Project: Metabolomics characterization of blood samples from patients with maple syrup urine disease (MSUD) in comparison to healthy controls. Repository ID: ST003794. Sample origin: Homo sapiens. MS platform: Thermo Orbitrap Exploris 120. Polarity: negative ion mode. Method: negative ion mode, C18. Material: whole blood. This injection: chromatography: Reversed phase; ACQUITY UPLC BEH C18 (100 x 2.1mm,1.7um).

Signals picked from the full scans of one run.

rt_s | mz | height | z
358 | 387.192 | 2.8e5 | -
359 | 283.101 | 2.3e6 | -
359 | 341.142 | 6.4e5 | -
359 | 229.144 | 5.4e5 | -
359 | 183.927 | 3.6e5 | -
359 | 212.003 | 3.0e5 | -
359 | 267.160 | 3.0e5 | -
359 | 431.170 | 6.9e5 | -
359 | 248.803 | 4.6e5 | -
359 | 1019.299 | 3.9e5 | -
360 | 327.163 | 6.8e5 | -
360 | 325.202 | 4.3e5 | -
360 | 320.739 | 3.9e5 | -
360 | 353.233 | 3.6e5 | -
360 | 206.789 | 1.4e6 | -
360 | 193.086 | 7.0e5 | -
360 | 211.061 | 4.9e5 | -
360 | 349.202 | 3.0e5 | -
360 | 302.768 | 2.9e5 | -
360 | 285.207 | 2.9e5 | -
361 | 374.245 | 1.8e6 | 1
361 | 410.221 | 1.2e6 | 1
361 | 361.103 | 1.1e6 | -
361 | 185.081 | 8.4e5 | -
361 | 420.250 | 6.4e5 | -
361 | 213.950 | 5.4e5 | -
361 | 363.100 | 4.8e5 | -
361 | 186.931 | 3.1e5 | -
361 | 182.896 | 3.0e5 | -
361 | 111.008 | 2.9e5 | -
361 | 244.138 | 8.7e5 | -
361 | 173.118 | 7.6e5 | -
361 | 163.956 | 4.0e5 | -
361 | 306.762 | 3.8e5 | -
361 | 209.118 | 3.7e5 | -
361 | 300.749 | 3.2e5 | -
361 | 212.943 | 3.1e5 | -
362 | 341.179 | 2.2e6 | 1
362 | 297.116 | 2.2e6 | 1
362 | 355.158 | 1.4e6 | 1
362 | 172.867 | 5.9e5 | -
362 | 351.217 | 3.9e5 | -
362 | 269.176 | 3.3e5 | -
362 | 576.035 | 1.1e6 | -
362 | 574.038 | 1.0e6 | -
362 | 538.061 | 5.9e5 | -
362 | 352.189 | 4.3e5 | -
362 | 128.877 | 4.2e5 | -
362 | 459.202 | 4.1e5 | -
362 | 333.207 | 3.4e5 | -
362 | 241.144 | 3.2e5 | -
362 | 377.233 | 3.1e5 | -
362 | 343.212 | 3.0e5 | -
362 | 243.160 | 3.0e5 | -
363 | 209.937 | 1.3e6 | -
363 | 170.870 | 9.5e5 | -
363 | 293.176 | 9.5e5 | -
363 | 283.110 | 5.0e5 | -
363 | 92.910 | 4.6e5 | -
363 | 221.851 | 4.4e5 | -
363 | 210.893 | 2.9e5 | -
363 | 210.004 | 2.1e6 | 1
363 | 191.854 | 8.8e5 | -
363 | 211.133 | 5.9e5 | -
363 | 355.175 | 3.5e5 | -
363 | 209.967 | 3.1e5 | -
363 | 259.815 | 3.0e5 | -
364 | 141.867 | 7.6e5 | -
364 | 187.133 | 6.3e5 | -
364 | 217.865 | 4.3e5 | -
364 | 127.869 | 4.2e5 | -
364 | 223.848 | 4.0e5 | -
364 | 159.844 | 3.8e5 | -
364 | 457.310 | 3.8e6 | 1
364 | 355.195 | 2.4e6 | 1
364 | 209.890 | 1.3e6 | -
364 | 585.180 | 6.6e5 | -
364 | 823.617 | 6.6e5 | -
364 | 831.595 | 6.3e5 | -
364 | 185.865 | 6.1e5 | -
364 | 479.293 | 5.9e5 | -
364 | 215.868 | 5.5e5 | -
364 | 543.195 | 5.0e5 | -
364 | 92.943 | 4.9e5 | -
364 | 505.225 | 4.1e5 | -
364 | 554.241 | 3.6e5 | -
364 | 507.223 | 3.4e5 | -
365 | 269.131 | 3.0e6 | 1
365 | 311.132 | 2.0e6 | 1
365 | 369.174 | 1.5e6 | -
365 | 527.222 | 1.3e6 | 1
365 | 354.182 | 1.1e6 | -
365 | 485.237 | 1.1e6 | 1
365 | 410.299 | 1.1e6 | -
365 | 446.275 | 9.2e5 | -
365 | 474.300 | 7.8e5 | -
365 | 210.001 | 6.1e5 | -
365 | 587.178 | 5.6e5 | -
365 | 161.875 | 5.0e5 | -
365 | 603.152 | 3.8e5 | -
